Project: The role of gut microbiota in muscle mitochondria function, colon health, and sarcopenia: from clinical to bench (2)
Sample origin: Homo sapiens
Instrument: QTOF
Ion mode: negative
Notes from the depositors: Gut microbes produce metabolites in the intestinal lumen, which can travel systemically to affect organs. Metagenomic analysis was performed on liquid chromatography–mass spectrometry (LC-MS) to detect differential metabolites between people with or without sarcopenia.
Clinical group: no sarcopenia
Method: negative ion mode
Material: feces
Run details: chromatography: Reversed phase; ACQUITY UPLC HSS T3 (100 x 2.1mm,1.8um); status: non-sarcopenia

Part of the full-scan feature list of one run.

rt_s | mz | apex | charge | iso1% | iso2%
208 | 287.186 | 9.5e3 | 1 | 14 | -
208 | 323.163 | 1.4e3 | - | - | -
209 | 331.152 | 3.6e3 | 1 | 15 | -
209 | 202.110 | 1.3e3 | - | - | -
211 | 243.124 | 2.8e4 | 1 | 10 | -
211 | 190.051 | 4.3e3 | 1 | 13 | -
212 | 146.062 | 2.1e3 | - | - | -
212 | 343.082 | 1.5e3 | 1 | 26 | -
213 | 209.046 | 1.6e3 | - | - | -
213 | 229.144 | 1.3e3 | - | - | -
214 | 321.904 | 1.4e3 | - | - | -
215 | 159.066 | 3.4e4 | 1 | 5 | -
215 | 115.077 | 8.5e3 | 1 | 6 | -
215 | 135.046 | 3.1e3 | - | - | -
215 | 319.907 | 1.4e3 | - | - | -
215 | 119.053 | 1.4e3 | - | - | -
217 | 224.092 | 1.3e3 | - | - | -
218 | 217.108 | 2.6e3 | - | - | -
219 | 343.082 | 1.7e3 | 1 | 26 | -
220 | 243.124 | 7.3e3 | 1 | 11 | -
220 | 255.124 | 1.7e3 | - | - | -
221 | 315.087 | 3.4e3 | 1 | 21 | -
221 | 145.087 | 2.6e3 | - | - | -
222 | 227.129 | 2.3e3 | - | - | -
222 | 347.113 | 1.7e3 | 1 | 24 | -
222 | 241.108 | 2.0e4 | 1 | 10 | -
222 | 181.087 | 1.8e3 | - | - | -
222 | 417.118 | 1.3e3 | 1 | 33 | -
226 | 173.082 | 7.7e3 | 1 | 8 | -
227 | 313.071 | 3.4e3 | 1 | 19 | -
227 | 378.082 | 1.9e3 | 1 | 27 | -
227 | 376.066 | 1.4e3 | - | - | -
228 | 315.087 | 6.6e3 | 1 | 15 | -
228 | 269.082 | 3.5e3 | 1 | 19 | -
228 | 267.066 | 2.1e3 | 1 | 20 | -
232 | 301.166 | 1.7e4 | 1 | 12 | -
233 | 248.092 | 3.3e3 | - | - | -
233 | 359.113 | 1.4e3 | - | - | -
234 | 301.071 | 1.0e4 | 1 | 14 | -
234 | 245.139 | 1.9e3 | - | - | -
